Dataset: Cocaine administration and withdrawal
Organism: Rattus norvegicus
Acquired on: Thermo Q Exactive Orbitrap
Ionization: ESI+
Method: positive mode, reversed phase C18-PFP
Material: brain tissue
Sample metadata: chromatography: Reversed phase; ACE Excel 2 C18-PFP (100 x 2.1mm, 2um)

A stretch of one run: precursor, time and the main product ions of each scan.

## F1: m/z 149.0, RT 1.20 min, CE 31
{"ms2": [[73.1, 6], [85.2, 1], [86.2, 2], [87.3, 1], [88.1, 5], [89.2, 1], [93.2, 2], [98.3, 1], [101.1, 2], [102.1, 30], [103.1, 12], [104.2, 2], [105.1, 3], [107.1, 6], [113.2, 2], [116.3, 1], [117.1, 4], [121.0, 38], [122.2, 1], [130.1, 76], [131.1, 100], [132.2, 6], [133.1, 2], [149.0, 1]]}

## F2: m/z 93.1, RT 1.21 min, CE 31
{"ms2": [[57.1, 8], [75.2, 100]]}

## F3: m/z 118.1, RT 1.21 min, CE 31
{"ms2": [[72.2, 100]]}

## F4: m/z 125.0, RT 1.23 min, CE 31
{"ms2": [[57.2, 5], [67.0, 3], [68.1, 7], [69.1, 14], [79.1, 3], [80.1, 4], [81.1, 16], [82.1, 16], [83.2, 6], [84.0, 2], [95.3, 3], [96.3, 13], [97.2, 34], [98.2, 4], [105.0, 1], [106.0, 15], [107.1, 100], [108.1, 8], [125.1, 11]]}

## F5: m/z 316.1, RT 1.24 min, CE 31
{"ms2": [[91.1, 2], [119.2, 3], [137.1, 100], [154.1, 85], [280.2, 2], [298.2, 12]]}

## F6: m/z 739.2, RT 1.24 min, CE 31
{"ms2": [[286.5, 19], [373.3, 35], [427.1, 22], [485.7, 29], [487.4, 79], [510.3, 17], [533.2, 13], [543.2, 100], [559.3, 17], [575.8, 63], [593.1, 20], [650.3, 35], [677.3, 13], [694.5, 45], [720.3, 11], [725.9, 16]]}

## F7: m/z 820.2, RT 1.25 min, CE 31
{"ms2": [[324.5, 17], [327.2, 34], [328.4, 24], [341.0, 14], [346.4, 12], [372.2, 31], [407.8, 83], [409.1, 43], [411.1, 13], [445.2, 39], [486.7, 64], [488.3, 10], [489.0, 39], [490.9, 28], [503.4, 6], [546.0, 22], [566.2, 29], [572.5, 72], [592.7, 31], [599.0, 26], [648.6, 100], [649.3, 13], [657.8, 12], [659.1, 19], [677.4, 68], [679.4, 27], [686.8, 17], [704.2, 35], [728.9, 21], [729.8, 52], [732.3, 31], [738.5, 53], [764.8, 18], [770.2, 93], [770.9, 100], [780.4, 62]]}

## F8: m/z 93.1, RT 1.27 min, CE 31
{"ms2": [[57.1, 12], [75.0, 100]]}

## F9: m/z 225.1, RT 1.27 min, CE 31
{"ms2": [[208.2, 100]]}

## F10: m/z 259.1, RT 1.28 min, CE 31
{"ms2": [[110.1, 27], [127.1, 100], [130.0, 29], [153.1, 2], [169.1, 4], [205.0, 3], [223.1, 4], [241.0, 5], [242.1, 8]]}

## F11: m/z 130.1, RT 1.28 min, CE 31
{"ms2": [[84.0, 100], [102.0, 2], [130.1, 1]]}

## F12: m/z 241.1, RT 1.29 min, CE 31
{"ms2": [[70.2, 2], [84.1, 22], [85.2, 2], [98.2, 4], [100.0, 1], [116.1, 1], [126.2, 3], [128.1, 33], [129.1, 2], [144.2, 16], [145.1, 1], [158.1, 2], [168.2, 5], [196.1, 100], [197.1, 10], [213.2, 6], [214.2, 1], [222.1, 2], [223.1, 5], [224.2, 7], [241.2, 6]]}

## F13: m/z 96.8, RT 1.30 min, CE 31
{"ms2": [[55.2, 34], [60.0, 7], [68.2, 8], [69.1, 100], [79.0, 64], [79.6, 6]]}

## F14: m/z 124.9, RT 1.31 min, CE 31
{"ms2": [[57.3, 1], [68.2, 3], [69.2, 5], [79.2, 1], [81.2, 4], [82.1, 2], [83.2, 1], [95.3, 2], [96.1, 4], [97.2, 8], [107.1, 100], [108.1, 3], [125.2, 3]]}

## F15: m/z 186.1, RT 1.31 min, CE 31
{"ms2": [[139.3, 2], [140.1, 24], [168.1, 6], [169.1, 100], [170.2, 2]]}

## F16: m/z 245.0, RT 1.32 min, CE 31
{"ms2": [[113.2, 100]]}

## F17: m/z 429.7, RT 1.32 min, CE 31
{"ms2": [[150.3, 7], [169.1, 9], [182.0, 4], [185.2, 6], [186.1, 52], [223.2, 5], [238.1, 4], [268.2, 10], [271.2, 3], [293.8, 6], [298.2, 3], [298.9, 4], [311.3, 4], [315.9, 6], [318.9, 10], [329.1, 7], [336.8, 3], [340.1, 4], [341.1, 100], [342.3, 12], [344.3, 7], [353.2, 12], [356.2, 5], [358.8, 5], [369.9, 8], [371.4, 6], [372.3, 4], [382.3, 11], [385.0, 8], [386.2, 5], [412.3, 21], [413.1, 38], [414.2, 7], [417.1, 6], [421.4, 11], [422.1, 6]]}

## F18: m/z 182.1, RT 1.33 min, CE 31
{"ms2": [[136.1, 24], [165.0, 100]]}

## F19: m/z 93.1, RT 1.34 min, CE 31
{"ms2": [[57.1, 11], [75.1, 100]]}

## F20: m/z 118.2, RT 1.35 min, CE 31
{"ms2": [[58.2, 2], [72.1, 29], [76.2, 2], [100.1, 100]]}

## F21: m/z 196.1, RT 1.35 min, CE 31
{"ms2": [[150.1, 2], [164.1, 4], [178.0, 100], [179.1, 7], [196.1, 30]]}

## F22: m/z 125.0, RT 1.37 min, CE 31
{"ms2": [[55.2, 1], [57.2, 3], [58.4, 1], [67.3, 5], [68.1, 7], [69.2, 29], [79.2, 6], [81.0, 24], [82.2, 18], [83.1, 11], [84.2, 3], [93.0, 2], [95.1, 3], [96.1, 12], [97.2, 38], [106.1, 17], [107.1, 100], [108.1, 14], [125.2, 12]]}

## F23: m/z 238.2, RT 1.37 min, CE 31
{"ms2": [[178.2, 5], [192.2, 9], [193.4, 2], [194.1, 25], [195.2, 2], [202.1, 3], [220.1, 100], [221.1, 10]]}

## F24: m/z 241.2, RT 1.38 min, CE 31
{"ms2": [[70.2, 1], [84.1, 24], [85.2, 2], [98.1, 4], [100.1, 1], [126.2, 2], [128.1, 29], [129.2, 2], [144.2, 14], [145.2, 1], [152.2, 2], [158.1, 2], [168.2, 4], [180.1, 2], [194.2, 2], [195.0, 1], [196.1, 100], [197.1, 11], [213.1, 6], [214.1, 1], [220.1, 2], [222.1, 18], [223.1, 4], [241.1, 5]]}

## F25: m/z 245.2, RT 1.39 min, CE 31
{"ms2": [[113.2, 6], [115.1, 32], [116.1, 2], [127.1, 6], [139.2, 5], [157.1, 97], [158.2, 27], [172.2, 9], [175.2, 100], [176.2, 5], [183.0, 2], [203.1, 8], [214.1, 88], [215.2, 9], [226.1, 2], [227.1, 5], [228.1, 2], [235.6, 1]]}

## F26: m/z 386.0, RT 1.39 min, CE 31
{"ms2": [[134.0, 8], [137.2, 2], [232.0, 3], [250.1, 100]]}

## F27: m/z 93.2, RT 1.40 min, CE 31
{"ms2": [[57.2, 12], [75.1, 100]]}

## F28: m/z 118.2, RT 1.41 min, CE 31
{"ms2": [[72.1, 100], [100.1, 13]]}

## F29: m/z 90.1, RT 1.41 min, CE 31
{"ms2": [[58.1, 2], [61.3, 21], [62.1, 34], [72.1, 100], [73.1, 2], [90.1, 2]]}

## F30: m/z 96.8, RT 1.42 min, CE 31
{"ms2": [[55.2, 24], [64.8, 2], [67.1, 6], [68.4, 12], [69.2, 100], [70.1, 7], [79.2, 47]]}

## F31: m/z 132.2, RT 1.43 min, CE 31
{"ms2": [[86.2, 100]]}

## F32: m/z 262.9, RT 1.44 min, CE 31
{"ms2": [[86.2, 4], [131.6, 8], [132.3, 100], [158.1, 1], [173.0, 11], [185.1, 1], [187.0, 9], [213.0, 2], [216.1, 1], [217.1, 3], [219.1, 2], [230.9, 26], [235.1, 1], [244.0, 3], [245.0, 8], [249.0, 2]]}

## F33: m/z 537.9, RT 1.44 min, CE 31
{"ms2": [[227.2, 1], [245.0, 100], [406.2, 7], [406.8, 44], [529.2, 4]]}

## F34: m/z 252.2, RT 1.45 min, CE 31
{"ms2": [[136.1, 38], [137.1, 3], [162.1, 35], [163.1, 2], [188.1, 7], [192.1, 14], [206.0, 58], [207.1, 6], [220.6, 1], [229.1, 6], [229.8, 1], [234.1, 100], [235.2, 10], [243.6, 1]]}

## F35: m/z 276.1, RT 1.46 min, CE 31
{"ms2": [[120.1, 1], [145.2, 6], [157.1, 2], [258.1, 100]]}

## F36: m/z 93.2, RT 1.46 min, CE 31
{"ms2": [[65.2, 100]]}

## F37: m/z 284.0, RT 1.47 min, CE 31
{"ms2": [[152.2, 100]]}

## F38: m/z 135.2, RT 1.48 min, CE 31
{"ms2": [[89.2, 100]]}

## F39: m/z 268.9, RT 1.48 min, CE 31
{"ms2": [[137.1, 100]]}

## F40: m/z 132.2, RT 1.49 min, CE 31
{"ms2": [[86.3, 100]]}
